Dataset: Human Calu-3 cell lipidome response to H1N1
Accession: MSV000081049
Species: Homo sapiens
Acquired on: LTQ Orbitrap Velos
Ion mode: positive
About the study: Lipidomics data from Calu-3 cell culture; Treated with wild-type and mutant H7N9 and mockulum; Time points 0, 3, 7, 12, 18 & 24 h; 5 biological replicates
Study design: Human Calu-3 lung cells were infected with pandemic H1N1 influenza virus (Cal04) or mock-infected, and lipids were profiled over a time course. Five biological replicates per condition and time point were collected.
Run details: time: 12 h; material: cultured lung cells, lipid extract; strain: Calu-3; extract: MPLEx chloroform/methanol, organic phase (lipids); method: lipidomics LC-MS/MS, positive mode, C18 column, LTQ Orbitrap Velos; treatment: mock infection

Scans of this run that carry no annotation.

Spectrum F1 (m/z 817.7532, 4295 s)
m/z,rel. int.
561.5352,1.00
589.5956,0.81
563.5876,0.73
535.4995,0.62
549.5825,0.30
575.5087,0.15
799.7404,0.10
293.2526,0.07
321.1651,0.05
543.5735,0.05
571.6619,0.04

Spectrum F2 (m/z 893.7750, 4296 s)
m/z,rel. int.
313.2483,1.00
314.2515,0.51
184.0707,0.24
893.7807,0.23
201.1609,0.22
564.5356,0.18
215.1762,0.16
295.2381,0.13
652.5287,0.13
95.0843,0.11
563.5321,0.10
159.1146,0.10
612.5344,0.09
187.1454,0.08
369.2738,0.08
173.1299,0.08
109.0998,0.08
97.1000,0.08
131.0839,0.07
202.1641,0.07
216.1802,0.07
121.0995,0.07
296.2415,0.07
339.2850,0.07
135.1149,0.06
145.0993,0.06
285.2532,0.06
370.2770,0.05

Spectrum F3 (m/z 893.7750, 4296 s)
m/z,rel. int.
564.5811,1.00
563.6125,0.79
612.5914,0.60
611.6062,0.40
652.5619,0.33
313.2074,0.29
876.9297,0.27
651.5891,0.20
654.6232,0.15
653.6805,0.15
314.2032,0.11
638.5724,0.09
369.2802,0.08
875.9819,0.06
295.2931,0.06
637.6528,0.06
370.3522,0.06
625.5878,0.05
371.3914,0.04
626.6062,0.04

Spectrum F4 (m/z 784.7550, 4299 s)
m/z,rel. int.
767.5774,1.00
461.2252,0.63
184.0519,0.55
693.3551,0.48
460.1528,0.44
766.5618,0.44
768.7383,0.42
713.6512,0.41
748.9792,0.41
542.5631,0.40
669.4976,0.40
364.1672,0.39
474.3782,0.39
213.0469,0.38
453.3419,0.35
691.3511,0.33
501.6070,0.31
750.3615,0.30
681.1306,0.28
471.7584,0.27
193.1129,0.27
500.9133,0.25
487.3365,0.24
544.4629,0.23
759.1887,0.22
548.3693,0.22
475.4343,0.22
528.9634,0.21

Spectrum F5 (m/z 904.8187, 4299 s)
m/z,rel. int.
605.5410,1.00
577.5098,0.71
631.5559,0.55
95.0842,0.20
603.5253,0.18
109.0997,0.17
265.2486,0.17
293.2794,0.12
97.0999,0.11
123.1151,0.09
239.2330,0.08
135.1148,0.08
121.0994,0.06
111.1152,0.06
149.1302,0.05
247.2383,0.05
137.1305,0.04

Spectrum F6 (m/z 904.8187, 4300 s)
m/z,rel. int.
605.5912,1.00
577.6051,0.75
631.6154,0.46
887.8787,0.28
603.6034,0.20

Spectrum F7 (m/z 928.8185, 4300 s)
m/z,rel. int.
605.5416,1.00
627.5247,0.70
95.0843,0.57
579.5261,0.57
341.3005,0.52
121.0995,0.39
109.0998,0.39
655.5557,0.38
629.5413,0.34
339.2843,0.34
205.1918,0.29
93.0686,0.28
271.2381,0.27
135.1149,0.26
123.1152,0.25
107.0841,0.24
203.1765,0.23
91.0530,0.22
97.1000,0.22
133.0993,0.19
105.0684,0.19
131.0835,0.19
315.2639,0.18
119.0838,0.17
265.2483,0.15
173.1297,0.15
607.5577,0.14
147.1147,0.13

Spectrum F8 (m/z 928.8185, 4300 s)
m/z,rel. int.
911.8254,1.00
605.5934,0.92
627.6090,0.48
629.6090,0.26
655.7070,0.24
579.5845,0.21
607.5948,0.18
289.2925,0.08
893.8228,0.08
603.6738,0.05
601.5007,0.05
631.5604,0.05

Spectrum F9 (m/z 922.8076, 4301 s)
m/z,rel. int.
665.7549,1.00
640.6982,0.88
591.7247,0.66
679.7158,0.60
651.5130,0.58
638.6172,0.57
810.9045,0.44
627.4919,0.40
626.7413,0.38
812.7350,0.32
866.9841,0.31
655.7339,0.30
654.6669,0.30
401.4492,0.27
904.8263,0.25
639.4948,0.23
865.8809,0.22
630.7136,0.20
734.7905,0.19
920.9998,0.18
678.4108,0.18
592.7944,0.17
670.4227,0.16
650.0687,0.15
297.3230,0.15
565.6672,0.15
440.2018,0.15
590.7887,0.15

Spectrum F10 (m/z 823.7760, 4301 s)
m/z,rel. int.
184.0702,1.00
550.4811,0.21
524.4682,0.19
578.5178,0.12
185.0739,0.09
95.0845,0.07
549.4794,0.07
416.8351,0.07
788.5590,0.06
427.3481,0.05
742.3949,0.05
330.2834,0.05
136.9847,0.05
97.0057,0.05
530.1367,0.05
302.9779,0.05
716.4730,0.05
672.9689,0.05
286.7543,0.05
97.0983,0.05
279.2209,0.05
96.9256,0.04

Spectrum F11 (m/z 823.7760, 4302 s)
m/z,rel. int.
468.3608,1.00
805.3635,0.95
681.3844,0.85
618.4906,0.62
489.2700,0.62
296.0767,0.53
806.9567,0.44
537.9418,0.42
585.5229,0.39
184.0402,0.32
683.8494,0.28
454.5313,0.28
773.9100,0.26
557.6786,0.26
589.7902,0.23
330.2562,0.22
692.7869,0.21
784.4252,0.20
319.9564,0.20
590.6506,0.19
314.6627,0.18
799.2231,0.17
808.6199,0.16
336.0038,0.16
317.2101,0.16
624.3469,0.16
688.6721,0.15
333.3268,0.15

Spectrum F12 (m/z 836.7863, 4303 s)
m/z,rel. int.
819.7067,1.00
537.6473,0.47
563.5870,0.47
539.7048,0.39
562.5156,0.37
565.6814,0.30
551.2712,0.18
536.6451,0.16
590.6641,0.13
564.6639,0.09
538.7313,0.08
549.8206,0.08
666.9078,0.08
658.2867,0.07
807.0187,0.07
509.7561,0.06
535.5652,0.06
778.6296,0.06
817.7419,0.05
777.6732,0.05
591.6815,0.04
577.6327,0.04
